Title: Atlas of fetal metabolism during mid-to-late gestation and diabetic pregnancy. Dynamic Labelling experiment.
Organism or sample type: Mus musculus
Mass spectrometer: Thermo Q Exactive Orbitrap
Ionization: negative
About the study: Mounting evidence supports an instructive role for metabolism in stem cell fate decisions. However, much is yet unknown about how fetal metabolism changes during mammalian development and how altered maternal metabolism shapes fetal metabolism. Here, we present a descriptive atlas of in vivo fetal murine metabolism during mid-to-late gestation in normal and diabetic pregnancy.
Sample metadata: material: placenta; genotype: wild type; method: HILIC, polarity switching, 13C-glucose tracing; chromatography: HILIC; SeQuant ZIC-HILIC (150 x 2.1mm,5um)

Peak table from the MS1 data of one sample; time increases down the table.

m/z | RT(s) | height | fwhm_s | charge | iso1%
238.869 | 1168 | 1.2e4 | 90 | - | -
178.902 | 1168 | 1.0e4 | 60 | - | -
484.878 | 1168 | 8.8e3 | 40 | - | -
234.871 | 1172 | 1.1e4 | 43 | - | -
272.883 | 1175 | 7.5e4 | 80 | - | -
352.841 | 1175 | 2.0e4 | 339 | - | -
118.925 | 1175 | 1.8e4 | 100 | - | -
273.882 | 1175 | 1.6e4 | 74 | - | -
176.894 | 1175 | 1.2e4 | 67 | - | -
350.859 | 1175 | 1.1e4 | 57 | - | -
125.059 | 1175 | 8.5e3 | 222 | - | -
114.933 | 1178 | 3.2e4 | 90 | - | -
172.991 | 1178 | 9.8e3 | 64 | - | -
461.158 | 1178 | 9.2e3 | 197 | - | -
120.988 | 1178 | 7.7e3 | 36 | - | -
196.902 | 1182 | 2.5e4 | 83 | - | -
237.870 | 1182 | 1.2e4 | 44 | - | -
311.913 | 1182 | 8.1e3 | 46 | - | -
452.799 | 1185 | 1.6e4 | 366 | - | -
380.874 | 1185 | 1.0e4 | 277 | - | -
280.915 | 1185 | 8.0e3 | 30 | - | -
277.900 | 1185 | 7.7e3 | 98 | - | -
122.034 | 1188 | 1.6e4 | 40 | - | -
194.081 | 1188 | 8.0e3 | 145 | - | -
355.097 | 1188 | 7.5e3 | 47 | - | -
367.854 | 1195 | 1.1e4 | 33 | - | -
400.840 | 1198 | 9.0e3 | 63 | - | -
434.863 | 1201 | 8.1e3 | 46 | - | -
256.923 | 1201 | 8.0e3 | 93 | - | -
216.934 | 1205 | 2.3e4 | 363 | - | -
582.782 | 1205 | 9.6e3 | 30 | - | -
480.832 | 1205 | 9.3e3 | 202 | - | -
293.898 | 1205 | 9.0e3 | 43 | - | -
221.117 | 1205 | 8.7e3 | 26 | - | -
326.880 | 1205 | 8.0e3 | 40 | - | -
380.844 | 1205 | 7.7e3 | 20 | - | -
234.944 | 1208 | 7.4e4 | 391 | - | -
200.956 | 1208 | 3.8e4 | 395 | - | -
397.837 | 1208 | 1.5e4 | 299 | - | -
356.864 | 1208 | 1.3e4 | 286 | - | -
